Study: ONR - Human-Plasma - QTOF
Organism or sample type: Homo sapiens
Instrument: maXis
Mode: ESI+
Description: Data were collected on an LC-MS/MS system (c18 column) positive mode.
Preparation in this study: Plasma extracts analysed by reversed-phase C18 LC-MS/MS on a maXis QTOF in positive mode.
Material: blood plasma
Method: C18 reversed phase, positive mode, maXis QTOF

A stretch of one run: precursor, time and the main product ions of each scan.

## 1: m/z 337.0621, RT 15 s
* 103.9848 -> 4;
* 132.0033 -> 42;
* 138.0531 -> 11;
* 146.0188 -> 31;
* 160.0348 -> 9;
* 162.0505 -> 5;
* 175.0454 -> 22;
* 178.0086 -> 20;
* 182.0429 -> 5;
* 203.0773 -> 33;
* 204.0250 -> 60;
* 205.0288 -> 5;
* 217.0562 -> 8;
* 221.0523 -> 10;
* 221.0861 -> 6;
* 233.0513 -> 19;
* 235.0685 -> 6;
* 247.0638 -> 9;
* 261.0456 -> 12;
* 279.0570 -> 70;
* 280.0598 -> 8;
* 337.0621 -> 100

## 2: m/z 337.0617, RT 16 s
* 103.9839 -> 5;
* 132.0032 -> 49;
* 138.0528 -> 13;
* 146.0190 -> 37;
* 160.0336 -> 10;
* 164.0295 -> 4;
* 175.0454 -> 20;
* 178.0090 -> 29;
* 189.0611 -> 6;
* 203.0770 -> 32;
* 204.0247 -> 68;
* 205.0265 -> 5;
* 217.0564 -> 11;
* 221.0503 -> 9;
* 221.0879 -> 6;
* 233.0509 -> 18;
* 235.0660 -> 7;
* 247.0647 -> 8;
* 261.0456 -> 12;
* 279.0565 -> 64;
* 280.0601 -> 7;
* 337.0620 -> 100

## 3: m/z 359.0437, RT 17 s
* 126.9759 -> 5;
* 132.0047 -> 18;
* 138.0529 -> 6;
* 146.0207 -> 17;
* 160.0346 -> 8;
* 175.0456 -> 7;
* 199.9910 -> 41;
* 203.0801 -> 4;
* 204.0255 -> 25;
* 226.0085 -> 7;
* 241.0174 -> 4;
* 243.0327 -> 5;
* 255.0343 -> 21;
* 257.0481 -> 11;
* 258.0514 -> 4;
* 269.0489 -> 100;
* 270.0515 -> 9;
* 283.0273 -> 4;
* 287.0594 -> 5;
* 301.0383 -> 34;
* 315.0503 -> 8;
* 359.0437 -> 54

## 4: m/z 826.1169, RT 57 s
* 188.0713 -> 41;
* 189.0739 -> 5;
* 205.0971 -> 12;
* 249.0609 -> 5;
* 540.0042 -> 4;
* 622.0289 -> 100;
* 623.0314 -> 20

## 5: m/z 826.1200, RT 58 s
* 188.0707 -> 28;
* 205.0971 -> 11;
* 622.0282 -> 100;
* 623.0311 -> 14

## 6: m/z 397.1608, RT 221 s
* 361.1861 -> 7;
* 362.1855 -> 2;
* 397.1603 -> 100

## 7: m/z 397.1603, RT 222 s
* 259.1131 -> 1;
* 361.1858 -> 10;
* 362.1821 -> 2;
* 397.1603 -> 100

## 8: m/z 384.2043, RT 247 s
* 140.0648 -> 5;
* 156.1402 -> 7;
* 178.1194 -> 16;
* 183.1493 -> 10;
* 205.1315 -> 100;
* 206.1353 -> 7;
* 382.2001 -> 7;
* 384.2079 -> 23

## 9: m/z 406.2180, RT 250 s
* 80.9482 -> 6;
* 133.0862 -> 7;
* 218.1886 -> 7;
* 246.1863 -> 23;
* 341.2299 -> 7;
* 403.2092 -> 10;
* 403.7109 -> 10;
* 404.2111 -> 8;
* 406.2176 -> 100

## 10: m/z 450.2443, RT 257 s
* 133.0842 -> 2;
* 144.0793 -> 2;
* 199.0930 -> 2;
* 233.0672 -> 2;
* 259.0829 -> 2;
* 425.7245 -> 2;
* 447.2326 -> 6;
* 447.7321 -> 5;
* 450.2436 -> 100

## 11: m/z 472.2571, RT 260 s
* 177.1136 -> 3;
* 290.2089 -> 4;
* 469.2461 -> 8;
* 472.2578 -> 100

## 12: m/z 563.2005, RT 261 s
* 285.1879 -> 3;
* 389.2291 -> 8;
* 527.2210 -> 5;
* 563.1980 -> 100

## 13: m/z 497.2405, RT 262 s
* 199.1469 -> 5;
* 239.1766 -> 3;
* 257.1945 -> 6;
* 332.2263 -> 11;
* 367.0354 -> 3;
* 385.0505 -> 4;
* 494.2694 -> 100;
* 494.7707 -> 78;
* 495.2761 -> 24

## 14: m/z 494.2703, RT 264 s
* 133.0868 -> 6;
* 332.2181 -> 14;
* 453.1817 -> 4;
* 455.1799 -> 6;
* 464.2624 -> 6;
* 491.1603 -> 100;
* 492.1652 -> 40;
* 492.2878 -> 4;
* 494.2629 -> 17

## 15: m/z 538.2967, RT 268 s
* 363.2512 -> 3;
* 535.3033 -> 4;
* 538.2943 -> 100

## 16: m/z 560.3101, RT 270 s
* 89.0603 -> 2;
* 177.1162 -> 1;
* 199.0210 -> 2;
* 329.2111 -> 1;
* 347.2184 -> 2;
* 387.2141 -> 9;
* 388.2171 -> 1;
* 557.2954 -> 4;
* 557.8018 -> 1;
* 560.3095 -> 100

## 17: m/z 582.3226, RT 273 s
* 123.0418 -> 5;
* 133.0865 -> 9;
* 270.2252 -> 4;
* 346.2390 -> 14;
* 507.2630 -> 5;
* 522.2729 -> 24;
* 579.3175 -> 7;
* 582.3217 -> 100

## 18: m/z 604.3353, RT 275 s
* 144.0739 -> 5;
* 299.1456 -> 5;
* 604.3346 -> 100

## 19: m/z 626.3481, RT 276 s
* 478.9933 -> 4;
* 541.0121 -> 12;
* 622.0289 -> 5;
* 623.0329 -> 100;
* 623.3443 -> 3;
* 624.0322 -> 30;
* 626.3472 -> 43

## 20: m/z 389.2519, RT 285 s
* 157.0623 -> 11;
* 225.0425 -> 5;
* 309.0003 -> 5;
* 387.2372 -> 8;
* 389.2509 -> 100

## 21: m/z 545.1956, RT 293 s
* 133.0843 -> 6;
* 369.1661 -> 27;
* 370.1724 -> 5;
* 387.1746 -> 5;
* 473.2367 -> 5;
* 509.2077 -> 12;
* 511.2147 -> 6;
* 543.2897 -> 4;
* 545.1921 -> 100

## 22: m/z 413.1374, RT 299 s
* 133.1008 -> 4;
* 142.9386 -> 100;
* 144.9345 -> 5;
* 145.1006 -> 4;
* 157.1038 -> 3;
* 189.1290 -> 3;
* 197.1289 -> 14;
* 213.1667 -> 9;
* 214.1667 -> 3;
* 253.1950 -> 17;
* 271.2044 -> 4

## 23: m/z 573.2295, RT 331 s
* 199.0213 -> 5;
* 379.1887 -> 47;
* 380.1938 -> 17;
* 397.1985 -> 100;
* 398.2000 -> 24;
* 399.2092 -> 8;
* 401.2362 -> 5;
* 573.2277 -> 21

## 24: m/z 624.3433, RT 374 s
* 477.9896 -> 5;
* 540.0063 -> 13;
* 558.0175 -> 4;
* 622.0284 -> 100

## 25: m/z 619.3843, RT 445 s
* 253.1943 -> 10;
* 269.9361 -> 6;
* 281.2222 -> 7;
* 289.9444 -> 7;
* 290.0107 -> 5;
* 290.9255 -> 6;
* 291.9358 -> 6;
* 331.9559 -> 16;
* 351.9607 -> 9;
* 391.9732 -> 5;
* 393.9706 -> 25;
* 413.9783 -> 16;
* 415.9763 -> 14;
* 439.3231 -> 17;
* 440.3290 -> 9;
* 455.9893 -> 19;
* 457.9854 -> 8;
* 475.9953 -> 27;
* 477.9888 -> 36;
* 540.0060 -> 100;
* 541.0056 -> 10;
* 558.0167 -> 25

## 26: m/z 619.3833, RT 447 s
* 269.9355 -> 8;
* 287.9490 -> 4;
* 289.9440 -> 7;
* 309.9504 -> 3;
* 311.9475 -> 3;
* 331.9568 -> 9;
* 351.9612 -> 9;
* 352.9472 -> 3;
* 353.9582 -> 6;
* 393.9713 -> 22;
* 395.9639 -> 4;
* 413.9781 -> 12;
* 415.9736 -> 13;
* 455.9863 -> 13;
* 457.9863 -> 5;
* 475.9941 -> 18;
* 477.9892 -> 39;
* 478.9879 -> 3;
* 540.0060 -> 100;
* 541.0113 -> 8;
* 558.0157 -> 32;
* 617.3633 -> 7

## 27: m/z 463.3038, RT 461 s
* 164.9286 -> 5;
* 165.0921 -> 22;
* 166.0925 -> 6;
* 343.2231 -> 10;
* 345.2376 -> 11;
* 463.3026 -> 100

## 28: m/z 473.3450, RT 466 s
* 140.0371 -> 14;
* 405.1853 -> 5;
* 473.3446 -> 100

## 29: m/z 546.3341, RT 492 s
* 123.0438 -> 4;
* 181.0867 -> 4;
* 263.0470 -> 8;
* 319.1090 -> 35;
* 320.1134 -> 6;
* 343.2194 -> 3;
* 375.1718 -> 100;
* 376.1777 -> 30;
* 377.1733 -> 4;
* 431.2342 -> 36;
* 432.2392 -> 8;
* 433.2436 -> 4;
* 487.2993 -> 17;
* 488.2982 -> 3;
* 509.2794 -> 32;
* 510.2829 -> 6;
* 543.5062 -> 3

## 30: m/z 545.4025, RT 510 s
* 371.2529 -> 4;
* 545.4018 -> 100
